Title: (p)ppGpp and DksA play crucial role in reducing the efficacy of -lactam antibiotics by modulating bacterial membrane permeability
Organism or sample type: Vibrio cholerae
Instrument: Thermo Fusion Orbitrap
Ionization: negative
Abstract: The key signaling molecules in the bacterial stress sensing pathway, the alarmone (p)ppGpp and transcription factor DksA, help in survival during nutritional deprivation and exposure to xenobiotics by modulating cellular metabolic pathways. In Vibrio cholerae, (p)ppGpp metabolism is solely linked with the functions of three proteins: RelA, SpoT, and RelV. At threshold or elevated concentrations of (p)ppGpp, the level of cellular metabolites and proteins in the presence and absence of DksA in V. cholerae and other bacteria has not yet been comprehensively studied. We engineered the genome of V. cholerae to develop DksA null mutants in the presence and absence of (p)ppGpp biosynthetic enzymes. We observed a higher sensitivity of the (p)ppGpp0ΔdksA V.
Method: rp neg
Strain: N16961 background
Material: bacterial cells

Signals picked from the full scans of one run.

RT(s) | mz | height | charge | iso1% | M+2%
116 | 340.9482 | 6.1e3 | - | - | -
116 | 289.9508 | 6.1e3 | - | - | -
116 | 159.0298 | 5.6e3 | - | - | -
116 | 254.9215 | 5.3e3 | - | - | -
116 | 373.9192 | 5.2e3 | - | - | -
116 | 444.8411 | 4.0e3 | - | - | -
118 | 134.8647 | 2.3e4 | - | - | -
118 | 90.9952 | 1.2e4 | - | - | -
118 | 162.8933 | 6.7e3 | - | - | -
118 | 159.8867 | 5.3e3 | - | - | -
118 | 182.9193 | 5.2e3 | - | - | -
118 | 343.8673 | 4.9e3 | - | - | -
118 | 248.8873 | 4.2e3 | - | - | -
118 | 218.8765 | 3.3e3 | - | - | -
118 | 152.9254 | 3.0e3 | - | - | -
120 | 303.9137 | 3.2e4 | - | - | -
120 | 136.8629 | 1.0e4 | - | - | -
120 | 167.8366 | 6.9e3 | - | - | -
120 | 554.1236 | 6.3e3 | - | - | -
120 | 144.9431 | 6.1e3 | - | - | -
120 | 191.9312 | 4.9e3 | - | - | -
120 | 334.8804 | 4.2e3 | - | - | -
120 | 172.9578 | 3.0e3 | - | - | -
120 | 179.0349 | 2.8e3 | - | - | -
122 | 146.9232 | 3.2e4 | - | - | -
122 | 352.8538 | 3.0e4 | - | - | -
122 | 119.9468 | 2.8e4 | - | - | -
122 | 356.8308 | 1.1e4 | - | - | -
122 | 215.1038 | 9.6e3 | - | - | -
122 | 219.9313 | 6.8e3 | - | - | -
122 | 350.8584 | 5.8e3 | - | - | -
122 | 398.0485 | 5.6e3 | - | - | -
122 | 492.8058 | 5.1e3 | - | - | -
122 | 118.9325 | 4.2e3 | - | - | -
122 | 324.9428 | 3.8e3 | - | - | -
122 | 330.8992 | 2.9e3 | - | - | -
123 | 132.8677 | 3.7e4 | - | - | -
123 | 188.0564 | 2.8e4 | - | - | -
123 | 236.9296 | 2.2e4 | - | - | -
123 | 245.8949 | 1.9e4 | - | - | -
123 | 115.0399 | 1.9e4 | - | - | -
123 | 205.9359 | 1.8e4 | - | - | -
123 | 226.9093 | 1.5e4 | - | - | -
123 | 316.9481 | 1.2e4 | - | - | -
123 | 163.9287 | 8.8e3 | - | - | -
123 | 146.9311 | 5.5e3 | - | - | -
123 | 182.9000 | 5.0e3 | - | - | -
123 | 366.8699 | 3.9e3 | - | - | -
123 | 392.8685 | 3.6e3 | - | - | -
123 | 177.8447 | 3.0e3 | - | - | -
125 | 233.9309 | 3.6e4 | - | - | -
125 | 179.9362 | 2.4e4 | - | - | -
125 | 267.9994 | 1.6e4 | - | - | -
125 | 314.0049 | 1.3e4 | - | - | -
125 | 146.9613 | 1.2e4 | - | - | -
125 | 275.9187 | 1.1e4 | - | - | -
125 | 189.8706 | 8.1e3 | - | - | -
125 | 219.8626 | 8.0e3 | - | - | -
125 | 365.8839 | 7.7e3 | - | - | -
125 | 209.9490 | 7.4e3 | - | - | -
125 | 309.0132 | 5.7e3 | - | - | -
125 | 330.9950 | 5.3e3 | - | - | -
125 | 335.9869 | 5.0e3 | - | - | -
125 | 157.8628 | 4.9e3 | - | - | -
125 | 286.9084 | 4.4e3 | - | - | -
125 | 124.0402 | 4.3e3 | - | - | -
125 | 232.9149 | 3.8e3 | - | - | -
125 | 163.0400 | 3.5e3 | - | - | -
125 | 94.9249 | 3.3e3 | - | - | -
125 | 214.8926 | 3.2e3 | - | - | -
127 | 307.8562 | 1.8e4 | - | - | -
127 | 396.8913 | 6.1e3 | - | - | -
127 | 209.9354 | 5.3e3 | - | - | -
127 | 384.9357 | 4.0e3 | - | - | -
127 | 587.0297 | 2.8e3 | - | - | -
129 | 141.8679 | 1.1e4 | - | - | -
129 | 317.8306 | 9.3e3 | - | - | -
129 | 169.8336 | 7.6e3 | - | - | -
129 | 331.0645 | 7.3e3 | - | - | -
129 | 161.8756 | 5.5e3 | - | - | -
129 | 685.1548 | 5.2e3 | - | - | -
129 | 85.0293 | 2.7e3 | - | - | -
131 | 134.0471 | 3.3e4 | - | - | -
131 | 233.9470 | 2.4e4 | - | - | -
131 | 279.0100 | 2.3e4 | - | - | -
131 | 282.8413 | 1.2e4 | - | - | -
131 | 206.9153 | 1.2e4 | - | - | -
131 | 224.8270 | 1.2e4 | - | - | -
131 | 379.9119 | 8.6e3 | - | - | -
131 | 378.8693 | 8.0e3 | - | - | -
131 | 117.0034 | 7.0e3 | - | - | -
131 | 236.9782 | 6.8e3 | - | - | -
131 | 275.0887 | 6.4e3 | - | - | -
131 | 100.0038 | 5.9e3 | - | - | -
131 | 186.8976 | 5.5e3 | - | - | -
131 | 352.9191 | 5.2e3 | - | - | -
131 | 281.9377 | 4.9e3 | - | - | -
131 | 143.8650 | 4.7e3 | - | - | -
131 | 168.8870 | 3.9e3 | - | - | -
131 | 193.8155 | 3.2e3 | - | - | -
131 | 226.8240 | 3.1e3 | - | - | -
132 | 174.9779 | 3.8e4 | - | - | -
132 | 216.9442 | 3.8e4 | - | - | -
132 | 287.9576 | 3.5e4 | - | - | -
132 | 199.8050 | 3.1e4 | - | - | -
132 | 329.9294 | 2.9e4 | - | - | -
132 | 311.9244 | 2.6e4 | - | - | -
132 | 281.8551 | 2.5e4 | - | - | -
132 | 232.9884 | 2.2e4 | - | - | -
132 | 251.9130 | 2.1e4 | - | - | -
132 | 216.8771 | 2.0e4 | - | - | -
132 | 200.9718 | 2.0e4 | - | - | -
132 | 204.9935 | 1.8e4 | - | - | -
132 | 274.9764 | 1.8e4 | - | - | -
132 | 278.9321 | 1.7e4 | - | - | -
132 | 257.9475 | 1.6e4 | - | - | -
132 | 315.8335 | 1.5e4 | - | - | -
132 | 301.8955 | 1.5e4 | - | - | -
132 | 218.9445 | 1.5e4 | - | - | -
132 | 223.9789 | 1.4e4 | - | - | -
132 | 284.9318 | 1.2e4 | - | - | -
132 | 268.9594 | 1.2e4 | - | - | -
132 | 222.8299 | 1.2e4 | - | - | -
132 | 151.0260 | 1.1e4 | - | - | -
132 | 196.9599 | 1.1e4 | - | - | -
132 | 176.9749 | 1.1e4 | - | - | -
132 | 325.0891 | 1.1e4 | - | - | -
132 | 300.9919 | 1.1e4 | - | - | -
132 | 397.9169 | 9.7e3 | - | - | -
132 | 308.0989 | 9.2e3 | - | - | -
132 | 236.9687 | 8.8e3 | - | - | -
132 | 282.9710 | 8.8e3 | - | - | -
132 | 259.9466 | 8.7e3 | - | - | -
132 | 265.9188 | 7.9e3 | - | - | -
132 | 284.8383 | 7.7e3 | - | - | -
132 | 291.9665 | 7.3e3 | - | - | -
132 | 139.0013 | 7.2e3 | - | - | -
132 | 233.9345 | 7.0e3 | - | - | -
132 | 253.9102 | 5.8e3 | - | - | -
132 | 212.8847 | 5.7e3 | - | - | -
132 | 346.9194 | 5.1e3 | - | - | -
132 | 246.9774 | 4.6e3 | - | - | -
132 | 173.1182 | 4.1e3 | - | - | -
132 | 168.9907 | 3.9e3 | - | - | -
132 | 151.0399 | 3.3e3 | - | - | -
132 | 165.8943 | 2.9e3 | - | - | -
134 | 90.9928 | 1.8e4 | - | - | -
134 | 226.0156 | 8.5e3 | - | - | -
134 | 342.9637 | 6.7e3 | - | - | -
134 | 144.0301 | 6.5e3 | - | - | -
134 | 146.9323 | 5.7e3 | - | - | -
134 | 261.8134 | 5.4e3 | - | - | -
134 | 257.0894 | 5.2e3 | - | - | -
134 | 197.8522 | 4.3e3 | - | - | -
134 | 217.8502 | 3.6e3 | - | - | -
136 | 126.0559 | 8.7e3 | - | - | -
136 | 148.9701 | 8.4e3 | - | - | -
136 | 91.2349 | 5.7e3 | - | - | -
136 | 90.7729 | 5.2e3 | - | - | -
136 | 303.0948 | 3.8e3 | - | - | -
136 | 262.0933 | 3.5e3 | - | - | -
136 | 658.9860 | 3.0e3 | - | - | -
138 | 187.8736 | 1.2e4 | - | - | -
138 | 342.0962 | 6.7e3 | - | - | -
138 | 411.8813 | 4.8e3 | - | - | -
138 | 377.8439 | 4.6e3 | - | - | -
138 | 244.8847 | 4.2e3 | - | - | -
138 | 130.9440 | 3.5e3 | - | - | -
138 | 370.8864 | 3.3e3 | - | - | -
138 | 176.9605 | 2.9e3 | - | - | -
139 | 257.9138 | 3.0e4 | - | - | -
139 | 147.0297 | 1.6e4 | - | - | -
139 | 150.9828 | 1.5e4 | - | - | -
139 | 163.8973 | 8.6e3 | - | - | -
139 | 170.8332 | 7.6e3 | - | - | -
139 | 172.8302 | 6.1e3 | - | - | -
139 | 443.8655 | 6.0e3 | - | - | -
139 | 262.9118 | 5.5e3 | - | - | -
139 | 324.8809 | 5.4e3 | - | - | -
139 | 488.8288 | 5.1e3 | - | - | -
139 | 278.8534 | 4.9e3 | - | - | -
139 | 421.8836 | 4.8e3 | - | - | -
139 | 367.9067 | 4.6e3 | - | - | -
139 | 244.9855 | 4.4e3 | - | - | -
139 | 422.0609 | 4.3e3 | - | - | -
139 | 396.8914 | 3.7e3 | - | - | -
139 | 392.8685 | 3.2e3 | - | - | -
139 | 343.8674 | 2.7e3 | - | - | -
139 | 187.1088 | 2.5e3 | - | - | -
141 | 375.8781 | 1.2e4 | - | - | -
141 | 164.9474 | 1.1e4 | - | - | -
141 | 91.0115 | 1.0e4 | - | - | -
141 | 98.9557 | 8.2e3 | - | - | -
141 | 320.9038 | 5.9e3 | - | - | -
141 | 134.9878 | 4.9e3 | - | - | -
141 | 214.8926 | 4.1e3 | - | - | -
141 | 286.9084 | 4.0e3 | - | - | -
141 | 250.9211 | 3.9e3 | - | - | -
141 | 291.8838 | 3.9e3 | - | - | -
141 | 232.9445 | 3.7e3 | - | - | -
141 | 363.8929 | 3.4e3 | - | - | -
141 | 243.9563 | 3.4e3 | - | - | -
141 | 156.8947 | 3.0e3 | - | - | -
141 | 112.0038 | 3.0e3 | - | - | -
141 | 246.9652 | 2.6e3 | - | - | -
143 | 136.8630 | 1.2e4 | - | - | -
143 | 218.0670 | 1.1e4 | - | - | -
143 | 346.0560 | 1.1e4 | - | - | -
143 | 264.0280 | 4.9e3 | - | - | -
143 | 182.9193 | 4.9e3 | - | - | -
143 | 155.0712 | 4.4e3 | - | - | -
143 | 155.0097 | 3.3e3 | - | - | -
143 | 209.0043 | 3.1e3 | - | - | -
145 | 316.0416 | 1.9e4 | - | - | -
145 | 324.9891 | 1.7e4 | - | - | -
145 | 325.9972 | 8.6e3 | - | - | -
145 | 392.9768 | 7.6e3 | - | - | -
145 | 310.0247 | 5.5e3 | - | - | -
145 | 88.0120 | 4.9e3 | - | - | -
145 | 533.1739 | 3.8e3 | - | - | -
145 | 265.0444 | 3.6e3 | - | - | -
145 | 118.9324 | 3.4e3 | - | - | -
146 | 404.9751 | 1.3e4 | - | - | -
146 | 370.9947 | 1.2e4 | - | - | -
146 | 477.9542 | 1.0e4 | - | - | -
146 | 424.1363 | 8.2e3 | - | - | -
146 | 347.0266 | 7.0e3 | - | - | -
146 | 373.0203 | 6.1e3 | - | - | -
146 | 257.9548 | 3.9e3 | - | - | -
146 | 514.1057 | 3.4e3 | - | - | -
146 | 85.0293 | 3.4e3 | - | - | -
146 | 384.0291 | 3.3e3 | - | - | -
146 | 153.0305 | 2.6e3 | - | - | -
146 | 304.9139 | 2.4e3 | - | - | -
148 | 360.9984 | 3.2e4 | - | - | -
148 | 342.9872 | 3.0e4 | - | - | -
148 | 359.0315 | 2.9e4 | 1 | 18 | -
148 | 437.9673 | 2.0e4 | - | - | -
148 | 383.9905 | 1.8e4 | - | - | -
148 | 144.9233 | 1.7e4 | - | - | -
148 | 290.0652 | 1.7e4 | - | - | -
148 | 328.0401 | 1.4e4 | - | - | -
148 | 396.0274 | 1.4e4 | - | - | -
148 | 487.1320 | 1.3e4 | - | - | -
148 | 327.0238 | 1.2e4 | - | - | -
148 | 331.0365 | 1.2e4 | - | - | -
148 | 357.0428 | 9.2e3 | - | - | -
148 | 152.0352 | 9.1e3 | - | - | -
148 | 523.0532 | 7.2e3 | - | - | -
148 | 238.0253 | 6.8e3 | - | - | -
148 | 140.0352 | 6.0e3 | - | - | -
148 | 243.0152 | 5.3e3 | - | - | -
148 | 545.9416 | 4.5e3 | - | - | -
148 | 289.0067 | 4.1e3 | - | - | -
148 | 362.0509 | 4.1e3 | - | - | -
150 | 377.9561 | 3.1e4 | 1 | 12 | 34
150 | 455.9723 | 3.0e4 | 1 | 14 | -
150 | 341.0393 | 3.0e4 | - | - | -
150 | 200.0564 | 2.7e4 | - | - | -
150 | 319.0784 | 2.6e4 | - | - | -
150 | 275.0101 | 2.3e4 | - | - | -
150 | 244.0595 | 2.2e4 | - | - | -
150 | 341.0299 | 1.9e4 | - | - | -
150 | 110.0246 | 1.9e4 | - | - | -
150 | 369.0085 | 1.8e4 | - | - | -
150 | 540.0437 | 1.7e4 | 1 | 23 | -
150 | 333.0942 | 1.7e4 | - | - | -
150 | 307.0554 | 1.6e4 | - | - | -
150 | 333.0319 | 1.4e4 | - | - | -
150 | 385.9896 | 1.0e4 | - | - | -
150 | 409.0139 | 1.0e4 | - | - | -
150 | 473.0740 | 8.5e3 | - | - | -
150 | 608.0309 | 7.8e3 | - | - | -
150 | 394.9461 | 7.4e3 | - | - | -
150 | 390.9928 | 7.3e3 | - | - | -
150 | 445.9434 | 6.8e3 | - | - | -
150 | 395.0113 | 6.2e3 | - | - | -
150 | 280.0360 | 5.2e3 | - | - | -
150 | 303.0181 | 4.8e3 | - | - | -
150 | 511.0901 | 4.6e3 | - | - | -
150 | 401.0195 | 4.3e3 | - | - | -
150 | 441.0077 | 4.3e3 | - | - | -
150 | 523.9599 | 4.1e3 | - | - | -
150 | 181.9471 | 4.0e3 | - | - | -
150 | 532.9073 | 3.4e3 | - | - | -
152 | 301.0210 | 1.6e4 | - | - | -
152 | 410.9747 | 9.6e3 | - | - | -
152 | 344.9875 | 9.2e3 | - | - | -
152 | 472.9625 | 7.2e3 | - | - | -
152 | 244.1303 | 5.7e3 | - | - | -
152 | 371.0055 | 5.5e3 | - | - | -
152 | 427.0186 | 4.4e3 | - | - | -
152 | 138.8600 | 4.1e3 | - | - | -
152 | 116.9207 | 4.0e3 | - | - | -
152 | 243.1106 | 3.0e3 | - | - | -
154 | 403.9040 | 2.3e4 | - | - | -
154 | 405.9010 | 2.1e4 | - | - | -
154 | 407.8981 | 9.4e3 | - | - | -
154 | 427.9386 | 7.2e3 | - | - | -
154 | 385.9986 | 4.6e3 | - | - | -
155 | 90.9953 | 1.3e4 | - | - | -
155 | 180.0526 | 1.1e4 | - | - | -
155 | 182.9546 | 3.7e3 | - | - | -
155 | 201.1132 | 3.6e3 | - | - | -
155 | 179.0349 | 3.4e3 | - | - | -
155 | 102.0276 | 3.3e3 | - | - | -
155 | 152.9253 | 3.3e3 | - | - | -
157 | 336.0605 | 2.1e4 | - | - | -
157 | 173.9261 | 1.2e4 | - | - | -
157 | 88.9879 | 1.2e4 | - | - | -
157 | 190.0179 | 6.5e3 | - | - | -
157 | 179.9811 | 5.1e3 | - | - | -
157 | 181.9174 | 4.6e3 | - | - | -
157 | 296.9477 | 3.9e3 | - | - | -
157 | 343.9062 | 3.4e3 | - | - | -
157 | 282.8414 | 3.3e3 | - | - | -
157 | 357.8731 | 3.1e3 | - | - | -
157 | 257.9190 | 2.8e3 | - | - | -
159 | 243.8994 | 2.6e4 | - | - | -
159 | 245.8949 | 1.2e4 | - | - | -
159 | 232.9319 | 1.1e4 | - | - | -
159 | 129.9362 | 9.7e3 | - | - | -
159 | 288.1203 | 9.3e3 | - | - | -
159 | 261.0283 | 6.8e3 | - | - | -
159 | 216.8803 | 6.6e3 | - | - | -
159 | 283.9134 | 6.1e3 | - | - | -
159 | 134.9878 | 5.3e3 | - | - | -
159 | 443.8311 | 5.0e3 | - | - | -
159 | 222.8300 | 3.3e3 | - | - | -
159 | 143.1076 | 2.7e3 | - | - | -
161 | 123.9463 | 1.1e4 | - | - | -
161 | 190.8883 | 3.8e3 | - | - | -
161 | 130.9441 | 3.4e3 | - | - | -
161 | 248.8872 | 3.3e3 | - | - | -
161 | 393.8501 | 3.0e3 | - | - | -
162 | 82.9717 | 3.7e4 | - | - | -
162 | 263.8558 | 4.5e3 | - | - | -
162 | 195.8552 | 2.9e3 | - | - | -
162 | 159.8867 | 2.5e3 | - | - | -
162 | 277.0116 | 2.4e3 | - | - | -
164 | 276.0177 | 3.1e4 | - | - | -
164 | 321.0154 | 3.0e4 | - | - | -
164 | 112.9991 | 1.6e4 | - | - | -
164 | 342.9974 | 1.2e4 | - | - | -
164 | 217.1195 | 1.2e4 | - | - | -
164 | 278.0182 | 1.1e4 | - | - | -
164 | 292.0001 | 8.1e3 | - | - | -
164 | 370.9979 | 7.7e3 | - | - | -
164 | 438.9853 | 7.1e3 | - | - | -
164 | 147.9628 | 6.9e3 | - | - | -
164 | 410.9849 | 6.8e3 | - | - | -
164 | 220.1469 | 6.7e3 | - | - | -
164 | 317.0208 | 6.3e3 | - | - | -
164 | 247.8849 | 4.2e3 | - | - | -
164 | 110.9851 | 3.3e3 | - | - | -
164 | 188.9419 | 3.0e3 | - | - | -
166 | 228.9603 | 2.1e4 | - | - | -
166 | 389.0029 | 1.6e4 | - | - | -
166 | 245.1144 | 8.6e3 | - | - | -
166 | 456.9904 | 8.2e3 | - | - | -
166 | 90.9948 | 8.1e3 | - | - | -
166 | 324.9924 | 6.5e3 | - | - | -
166 | 130.0872 | 5.3e3 | - | - | -
166 | 149.0242 | 5.3e3 | - | - | -
166 | 112.0038 | 3.3e3 | - | - | -
166 | 106.9435 | 3.2e3 | - | - | -
168 | 297.0858 | 6.9e3 | - | - | -
168 | 104.9281 | 4.2e3 | - | - | -
168 | 324.9428 | 4.0e3 | - | - | -
168 | 255.9220 | 3.8e3 | - | - | -
168 | 158.0458 | 3.1e3 | - | - | -
169 | 232.8588 | 6.5e3 | - | - | -
169 | 117.9357 | 5.0e3 | - | - | -
169 | 258.1461 | 4.6e3 | - | - | -
169 | 404.1315 | 4.1e3 | - | - | -
169 | 311.8520 | 3.7e3 | - | - | -
169 | 377.0055 | 3.2e3 | - | - | -
169 | 309.9982 | 3.2e3 | - | - | -
169 | 165.8943 | 3.0e3 | - | - | -
169 | 183.9131 | 2.9e3 | - | - | -
169 | 269.2124 | 2.5e3 | - | - | -
171 | 321.0495 | 3.3e4 | - | - | -
171 | 127.8701 | 1.2e4 | - | - | -
171 | 195.9679 | 8.8e3 | - | - | -
171 | 439.8885 | 7.4e3 | - | - | -
171 | 231.1351 | 4.9e3 | - | - | -
171 | 203.8444 | 4.2e3 | - | - | -
171 | 157.8629 | 3.9e3 | - | - | -
171 | 191.9315 | 3.5e3 | - | - | -
171 | 159.8937 | 3.5e3 | - | - | -
173 | 191.9462 | 2.3e4 | - | - | -
173 | 174.0230 | 2.2e4 | - | - | -
173 | 242.0106 | 1.8e4 | - | - | -
173 | 259.0009 | 5.7e3 | - | - | -
173 | 217.8501 | 4.3e3 | - | - | -
173 | 128.8779 | 4.1e3 | - | - | -
173 | 318.9457 | 3.9e3 | - | - | -
173 | 228.9048 | 3.7e3 | - | - | -
173 | 196.9219 | 3.6e3 | - | - | -
173 | 174.8870 | 3.4e3 | - | - | -
